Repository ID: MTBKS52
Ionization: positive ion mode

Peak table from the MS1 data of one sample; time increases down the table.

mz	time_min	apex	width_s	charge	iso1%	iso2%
573.495	15.32	2.6e1	5	-	-	-
103.957	15.32	2.3e1	8	-	-	-
588.550	15.33	1.1e2	5	-	-	-
706.697	15.33	2.6e1	5	-	-	-
508.484	15.35	1.1e2	4	1	53	-
144.986	15.35	7.8e1	4	-	-	-
638.665	15.37	6.8e1	6	-	-	-
664.657	15.37	6.7e1	4	-	-	-
621.623	15.37	5.7e1	2	-	-	-
632.593	15.38	7.6e1	3	-	-	-
532.479	15.38	6.9e1	5	-	-	-
113.969	15.39	2.6e1	6	-	-	-
622.624	15.40	1.1e2	6	-	-	-
484.478	15.41	5.4e1	5	-	-	-
492.452	15.41	4.5e1	7	-	-	-
648.642	15.42	9.6e1	4	1	50	-
692.691	15.42	4.2e1	5	-	-	-
468.451	15.42	4.6e1	7	-	-	-
507.462	15.43	3.3e1	5	-	-	-
630.592	15.45	8.2e1	12	-	-	-
676.661	15.45	6.1e1	4	-	-	-
680.675	15.45	4.9e1	3	-	-	-
587.524	15.45	3.5e1	4	-	-	-
712.688	15.45	3.2e1	3	-	-	-
637.618	15.46	4.3e1	8	-	-	-
629.579	15.46	3.6e1	7	-	-	-
671.633	15.46	2.4e1	8	-	-	-
496.484	15.47	1.0e2	5	-	-	-
494.454	15.47	7.0e1	3	-	-	-
686.661	15.47	5.5e1	8	-	-	-
694.714	15.47	4.5e1	4	-	-	-
139.989	15.47	1.0e2	6	-	-	-
140.994	15.47	6.5e1	8	-	-	-
146.981	15.47	4.2e1	5	-	-	-
639.656	15.47	3.4e1	4	-	-	-
115.966	15.47	1.7e1	3	-	-	-
442.422	15.47	1.7e1	5	-	-	-
642.593	15.48	6.6e1	7	-	-	-
597.593	15.48	4.9e1	3	-	-	-
100.011	15.49	5.1e1	11	-	-	-
643.620	15.49	2.8e1	7	-	-	-
546.500	15.50	9.4e1	5	-	-	-
561.525	15.50	6.0e1	6	-	-	-
689.672	15.50	3.4e1	4	-	-	-
624.630	15.51	9.6e1	2	-	-	-
733.442	15.51	7.5e1	11	-	-	-
506.459	15.52	7.1e1	6	-	-	-
630.577	15.52	6.6e1	4	-	-	-
555.543	15.52	5.4e1	4	-	-	-
504.461	15.52	3.9e1	4	-	-	-
636.635	15.53	1.0e2	6	-	-	-
539.528	15.53	7.8e1	6	-	-	-
484.488	15.53	6.3e1	6	-	-	-
497.486	15.53	4.6e1	4	-	-	-
114.021	15.53	2.5e1	6	-	-	-
520.490	15.53	9.7e1	5	-	-	-
525.522	15.53	7.2e1	5	-	-	-
643.609	15.53	3.4e1	4	-	-	-
589.555	15.54	6.4e1	4	-	-	-
722.712	15.54	2.9e1	5	-	-	-
701.660	15.54	2.8e1	5	-	-	-
553.549	15.55	9.0e1	10	-	-	-
664.605	15.55	4.1e1	5	-	-	-
676.666	15.56	7.6e1	4	-	-	-
661.626	15.56	4.1e1	4	-	-	-
464.409	15.56	2.1e1	4	-	-	-
139.991	15.57	1.1e2	14	-	-	-
140.997	15.58	9.0e1	10	-	-	-
112.519	15.58	9.0e1	7	-	-	-
541.530	15.58	6.0e1	4	-	-	-
649.642	15.58	5.8e1	5	-	-	-
702.696	15.58	5.6e1	5	-	-	-
466.451	15.58	2.6e1	4	-	-	-
635.631	15.59	7.8e1	6	-	-	-
630.592	15.60	9.3e1	6	-	-	-
101.513	15.60	2.3e1	3	-	-	-
496.489	15.61	9.7e1	4	-	-	-
638.627	15.62	9.9e1	8	-	-	-
480.449	15.62	4.8e1	7	-	-	-
531.455	15.62	3.6e1	5	-	-	-
102.090	15.62	1.9e1	6	-	-	-
609.600	15.63	7.1e1	4	-	-	-
103.955	15.63	2.2e1	4	-	-	-
644.611	15.64	8.9e1	4	-	-	-
672.636	15.64	7.7e1	6	-	-	-
528.549	15.64	5.8e1	4	-	-	-
703.717	15.64	2.5e1	4	-	-	-
626.627	15.65	6.0e1	4	-	-	-
542.533	15.66	5.8e1	6	-	-	-
514.507	15.66	4.1e1	8	-	-	-
495.453	15.66	3.8e1	4	-	-	-
591.562	15.67	8.9e1	7	-	-	-
520.487	15.68	1.0e2	7	-	-	-
539.537	15.68	8.0e1	6	-	-	-
663.708	15.68	4.8e1	4	-	-	-
697.672	15.69	1.8e1	5	-	-	-
186.981	15.69	9.6e1	8	-	-	-
112.519	15.69	6.8e1	18	-	-	-
385.361	15.69	5.1e1	7	-	-	-
523.478	15.69	4.9e1	2	-	-	-
711.693	15.69	2.7e1	5	-	-	-
223.991	15.70	9.1e1	4	-	-	-
532.482	15.70	8.9e1	11	-	-	-
674.660	15.70	8.8e1	5	1	48	-
555.531	15.70	5.5e1	5	-	-	-
500.489	15.70	4.0e1	7	-	-	-
143.963	15.71	9.5e1	16	-	-	-
663.662	15.71	6.4e1	5	-	-	-
113.017	15.71	6.1e1	8	-	-	-
140.994	15.72	6.5e1	5	-	-	-
511.479	15.72	4.6e1	5	-	-	-
486.469	15.72	3.3e1	4	-	-	-
102.076	15.72	1.9e1	6	-	-	-
567.563	15.73	1.0e2	5	-	-	-
581.578	15.73	9.7e1	14	-	-	-
556.542	15.73	9.1e1	7	-	-	-
539.534	15.73	9.0e1	4	-	-	-
645.605	15.73	5.4e1	5	-	-	-
146.985	15.73	4.9e1	5	-	-	-
587.524	15.73	4.5e1	4	-	-	-
471.318	15.73	2.2e1	5	-	-	-
688.674	15.74	9.3e1	6	-	-	-
482.476	15.74	5.7e1	4	-	-	-
145.956	15.74	3.7e1	4	-	-	-
508.476	15.75	9.3e1	5	-	-	-
595.598	15.75	8.6e1	5	-	-	-
558.503	15.75	7.5e1	7	-	-	-
541.545	15.75	5.8e1	3	-	-	-
469.421	15.75	2.0e1	5	-	-	-
101.007	15.75	2.0e1	4	-	-	-
496.494	15.76	9.8e1	4	-	-	-
619.580	15.77	8.7e1	7	-	-	-
664.663	15.78	9.8e1	6	-	-	-
523.500	15.78	6.4e1	4	-	-	-
454.435	15.78	2.5e1	3	-	-	-
487.366	15.78	2.2e1	5	-	-	-
513.518	15.79	5.0e1	4	-	-	-
702.738	15.79	3.3e1	3	-	-	-
672.644	15.80	8.2e1	5	-	-	-
100.011	15.80	2.4e1	3	-	-	-
144.985	15.80	9.4e1	19	-	-	-
704.706	15.80	7.1e1	4	-	-	-
611.620	15.80	6.2e1	9	-	-	-
508.481	15.81	1.0e2	5	-	-	-
666.662	15.81	8.7e1	13	-	-	-
570.582	15.81	5.8e1	4	-	-	-
537.522	15.82	8.3e1	11	-	-	-
139.992	15.82	6.4e1	3	-	-	-
692.710	15.83	6.6e1	5	-	-	-
103.957	15.83	2.3e1	3	-	-	-
676.665	15.84	9.8e1	5	-	-	-
605.559	15.84	7.3e1	5	-	-	-
654.601	15.84	6.0e1	3	-	-	-
546.504	15.85	9.9e1	8	-	-	-
572.508	15.85	9.1e1	4	-	-	-
659.632	15.85	4.1e1	4	-	-	-
696.664	15.85	4.0e1	3	-	-	-
113.016	15.86	5.4e1	3	-	-	-
480.446	15.86	5.0e1	6	-	-	-
468.456	15.86	4.7e1	4	-	-	-
657.596	15.86	4.4e1	10	-	-	-
607.598	15.86	9.4e1	7	-	-	-
707.723	15.87	2.6e1	5	-	-	-
671.650	15.88	3.7e1	5	-	-	-
520.482	15.89	9.6e1	11	-	-	-
635.612	15.89	8.1e1	4	-	-	-
584.579	15.89	7.1e1	6	-	-	-
589.543	15.89	7.0e1	5	-	-	-
549.527	15.89	6.9e1	6	-	-	-
612.597	15.90	9.4e1	4	-	-	-
595.596	15.91	1.1e2	4	-	-	-
488.408	15.91	2.5e1	4	-	-	-
482.463	15.91	7.4e1	6	-	-	-
605.585	15.92	1.0e2	6	-	-	-
601.543	15.92	4.9e1	3	-	-	-
511.486	15.92	4.2e1	4	-	-	-
593.585	15.93	9.9e1	3	-	-	-
724.685	15.93	2.1e1	5	-	-	-
496.475	15.94	7.6e1	4	-	-	-
111.521	15.94	6.7e1	13	-	-	-
551.541	15.95	9.3e1	3	-	-	-
546.484	15.95	8.0e1	3	-	-	-
226.958	15.95	7.6e1	6	-	-	-
516.464	15.95	3.2e1	7	-	-	-
591.562	15.97	9.8e1	5	-	-	-
141.967	15.97	9.3e1	5	-	-	-
508.488	15.97	9.0e1	4	-	-	-
665.657	15.97	6.0e1	9	-	-	-
684.653	15.97	5.5e1	4	-	-	-
546.495	15.98	9.0e1	6	-	-	-
639.644	15.98	6.6e1	5	-	-	-
561.514	15.98	5.7e1	8	-	-	-
696.694	15.98	4.5e1	4	-	-	-
733.702	15.98	2.7e1	4	-	-	-
549.509	15.99	7.0e1	6	-	-	-
712.651	15.99	5.8e1	4	-	-	-
547.488	15.99	5.2e1	5	-	-	-
655.687	15.99	1.7e1	4	-	-	-
607.591	16.00	1.0e2	4	-	-	-
674.651	16.00	8.1e1	4	-	-	-
143.961	16.00	6.6e1	20	-	-	-
688.676	16.01	8.8e1	5	-	-	-
139.993	16.02	4.6e1	5	-	-	-
621.595	16.02	9.2e1	5	-	-	-
556.560	16.02	8.4e1	3	-	-	-
691.692	16.02	4.2e1	3	-	-	-
668.571	16.02	3.5e1	3	-	-	-
436.384	16.02	2.2e1	7	-	-	-
510.494	16.03	1.0e2	3	-	-	-
406.337	16.03	1.0e2	6	-	-	-
541.545	16.03	6.7e1	2	-	-	-
584.591	16.04	7.2e1	4	-	-	-
902.533	16.04	2.0e1	4	-	-	-
623.619	16.05	1.0e2	4	-	-	-
663.655	16.05	5.8e1	4	-	-	-
716.690	16.05	5.6e1	4	-	-	-
110.018	16.05	5.0e1	4	-	-	-
528.548	16.05	4.9e1	4	-	-	-
653.657	16.06	5.1e1	5	-	-	-
530.447	16.06	4.6e1	6	-	-	-
531.448	16.06	3.3e1	3	-	-	-
355.283	16.06	2.7e1	4	-	-	-
112.522	16.07	4.0e1	7	-	-	-
504.450	16.07	3.8e1	3	-	-	-
510.508	16.08	1.0e2	4	-	-	-
586.539	16.08	7.9e1	4	-	-	-
629.590	16.08	6.2e1	12	-	-	-
492.470	16.08	3.9e1	3	-	-	-
555.563	16.09	8.1e1	8	-	-	-
712.688	16.09	4.8e1	5	-	-	-
495.479	16.09	3.7e1	3	-	-	-
546.504	16.10	1.0e2	8	-	-	-
513.497	16.10	3.5e1	4	-	-	-
681.634	16.10	3.1e1	4	-	-	-
700.651	16.11	5.8e1	3	-	-	-
484.476	16.11	5.2e1	5	-	-	-
694.656	16.11	3.8e1	3	-	-	-
509.458	16.11	3.2e1	5	-	-	-
663.659	16.12	8.2e1	5	-	-	-
100.509	16.12	5.3e1	12	-	-	-
406.329	16.13	9.4e1	8	-	-	-
635.620	16.13	9.1e1	3	-	-	-
692.705	16.13	7.8e1	4	-	-	-
534.507	16.13	9.7e1	4	-	-	-
551.545	16.13	9.4e1	4	-	-	-
556.553	16.13	8.4e1	2	-	-	-
525.523	16.13	6.3e1	4	-	-	-
702.665	16.13	5.6e1	4	-	-	-
698.649	16.13	4.8e1	5	-	-	-
699.597	16.14	2.7e1	3	-	-	-
529.429	16.14	2.6e1	5	-	-	-
553.546	16.15	9.8e1	4	-	-	-
724.674	16.15	3.8e1	4	-	-	-
520.483	16.17	8.0e1	6	-	-	-
532.479	16.17	6.9e1	6	-	-	-
700.665	16.17	5.6e1	4	-	-	-
102.088	16.17	2.5e1	7	-	-	-
362.925	16.18	3.5e1	7	-	-	-
430.916	16.19	6.4e1	6	-	-	-
704.697	16.19	6.1e1	4	-	-	-
139.991	16.19	3.8e1	6	-	-	-
472.461	16.19	3.4e1	4	-	-	-
531.436	16.19	2.8e1	5	-	-	-
621.598	16.19	9.0e1	5	-	-	-
569.586	16.19	8.6e1	6	-	-	-
496.490	16.19	8.1e1	5	-	-	-
482.469	16.19	6.7e1	6	-	-	-
512.509	16.20	9.8e1	5	-	-	-
589.556	16.21	7.3e1	5	-	-	-
499.502	16.21	3.3e1	5	-	-	-
633.609	16.22	9.5e1	5	-	-	-
690.670	16.22	8.4e1	4	-	-	-
517.456	16.22	3.0e1	6	-	-	-
595.605	16.23	1.1e2	3	-	-	-
535.484	16.24	5.3e1	6	-	-	-
544.486	16.24	5.2e1	3	-	-	-
566.899	16.24	3.8e1	7	-	-	-
717.682	16.24	3.5e1	4	-	-	-
721.690	16.24	3.3e1	4	-	-	-
551.543	16.24	8.2e1	4	-	-	-
265.969	16.24	5.8e1	5	-	-	-
659.604	16.24	5.1e1	2	-	-	-
556.605	16.24	5.0e1	4	-	-	-
614.566	16.25	9.5e1	8	-	-	-
563.540	16.25	7.4e1	4	-	-	-
158.969	16.25	6.6e1	4	-	-	-
103.952	16.25	2.0e1	4	-	-	-
658.627	16.26	1.0e2	3	-	-	-
666.669	16.26	9.0e1	7	-	-	-
454.444	16.26	3.0e1	4	-	-	-
527.523	16.27	4.9e1	6	-	-	-
111.522	16.27	4.1e1	3	-	-	-
532.482	16.28	6.9e1	4	-	-	-
677.667	16.28	5.7e1	4	-	-	-
605.582	16.29	8.6e1	7	-	-	-
672.641	16.29	8.2e1	4	-	-	-
670.624	16.29	5.9e1	5	-	-	-
542.536	16.29	4.6e1	5	-	-	-
653.636	16.29	4.4e1	6	-	-	-
683.636	16.30	3.5e1	6	-	-	-
495.464	16.30	2.7e1	7	-	-	-
182.954	16.30	2.0e1	5	-	-	-
406.328	16.31	1.0e2	12	-	-	-
560.510	16.31	9.8e1	4	-	-	-
663.643	16.31	6.7e1	4	-	-	-
146.984	16.31	5.2e1	5	-	-	-
513.518	16.32	4.9e1	9	-	-	-
129.989	16.32	4.6e1	11	-	-	-
579.574	16.33	1.0e2	4	-	-	-
456.443	16.33	2.1e1	7	-	-	-
498.861	16.34	2.7e1	5	-	-	-
593.567	16.35	9.3e1	4	-	-	-
577.538	16.35	7.2e1	3	-	-	-
625.596	16.35	5.8e1	5	-	-	-
665.676	16.35	5.4e1	4	-	-	-
532.477	16.35	6.6e1	4	-	-	-
362.937	16.35	3.9e1	4	-	-	-
111.519	16.35	2.9e1	5	-	-	-
110.016	16.35	2.4e1	3	-	-	-
450.378	16.35	1.9e1	4	-	-	-
677.653	16.36	5.9e1	6	-	-	-
591.569	16.37	9.0e1	7	-	-	-
430.914	16.37	8.2e1	10	-	-	-
699.633	16.37	3.6e1	6	-	-	-
141.955	16.39	3.0e1	4	-	-	-
488.400	16.39	1.8e1	4	-	-	-
626.630	16.40	7.1e1	3	-	-	-
588.545	16.40	1.1e2	8	-	-	-
609.605	16.40	1.0e2	5	-	-	-
510.494	16.40	9.3e1	4	-	-	-
577.550	16.40	8.6e1	4	-	-	-
532.479	16.40	6.2e1	3	-	-	-
660.623	16.41	9.7e1	4	-	-	-
146.981	16.41	6.8e1	5	-	-	-
702.689	16.41	6.0e1	2	-	-	-
486.534	16.41	1.7e1	5	-	-	-
508.484	16.42	8.3e1	12	-	-	-
413.276	16.42	5.0e1	3	-	-	-
644.600	16.43	8.8e1	4	-	-	-
603.538	16.43	8.5e1	3	-	-	-
621.593	16.43	8.3e1	4	-	-	-
265.964	16.43	7.4e1	7	-	-	-
523.504	16.43	4.4e1	3	-	-	-
560.512	16.44	9.5e1	7	-	-	-
539.536	16.44	6.1e1	4	-	-	-
716.710	16.44	5.7e1	5	-	-	-
619.604	16.45	8.7e1	6	-	-	-
406.340	16.45	8.0e1	4	-	-	-
561.504	16.45	7.0e1	6	-	-	-
490.408	16.45	2.3e1	6	-	-	-
485.510	16.45	1.4e1	6	-	-	-
579.560	16.46	9.4e1	6	-	-	-
628.584	16.46	9.3e1	5	-	-	-
666.672	16.46	8.1e1	5	-	-	-
102.085	16.46	3.8e1	10	-	-	-
103.963	16.46	3.0e1	7	-	-	-
147.927	16.46	1.9e1	7	-	-	-
512.514	16.46	7.8e1	2	-	-	-
663.662	16.46	6.9e1	5	-	-	-
749.557	16.46	5.0e1	5	-	-	-
100.507	16.46	1.6e1	6	-	-	-
635.635	16.47	7.3e1	4	-	-	-
704.681	16.47	6.5e1	7	-	-	-
699.642	16.47	3.6e1	5	-	-	-
611.174	16.47	3.0e1	4	-	-	-
644.596	16.48	8.5e1	3	-	-	-
496.472	16.48	7.7e1	5	-	-	-
542.538	16.48	7.6e1	6	-	-	-
146.984	16.48	6.8e1	5	-	-	-
548.511	16.49	1.0e2	4	-	-	-
672.642	16.49	8.3e1	8	-	-	-
546.479	16.49	7.1e1	9	-	-	-
510.507	16.50	8.8e1	6	-	-	-
645.623	16.50	6.7e1	5	-	-	-
702.673	16.50	5.4e1	5	-	-	-
362.919	16.50	5.3e1	5	-	-	-
720.741	16.50	3.8e1	5	-	-	-
139.984	16.50	1.6e1	5	-	-	-
526.533	16.51	1.0e2	5	-	-	-
665.659	16.51	7.6e1	4	-	-	-
572.511	16.51	7.6e1	8	-	-	-
583.584	16.51	6.7e1	6	-	-	-
528.521	16.51	5.8e1	3	-	-	-
658.631	16.51	1.0e2	6	-	-	-
574.529	16.51	9.6e1	4	-	-	-
652.659	16.51	9.1e1	4	-	-	-
661.483	16.51	4.7e1	4	-	-	-
565.547	16.52	9.0e1	3	-	-	-
700.654	16.52	7.2e1	5	-	-	-
534.504	16.53	1.1e2	3	-	-	-
158.966	16.53	9.2e1	20	-	-	-
639.652	16.53	5.8e1	7	-	-	-
668.643	16.53	5.4e1	5	-	-	-
712.684	16.54	3.7e1	4	-	-	-
495.468	16.54	2.8e1	7	-	-	-
676.660	16.55	9.4e1	4	-	-	-
680.689	16.55	6.8e1	4	-	-	-
393.303	16.55	2.6e1	5	-	-	-
144.982	16.56	9.8e1	8	-	-	-
533.456	16.56	3.4e1	4	-	-	-
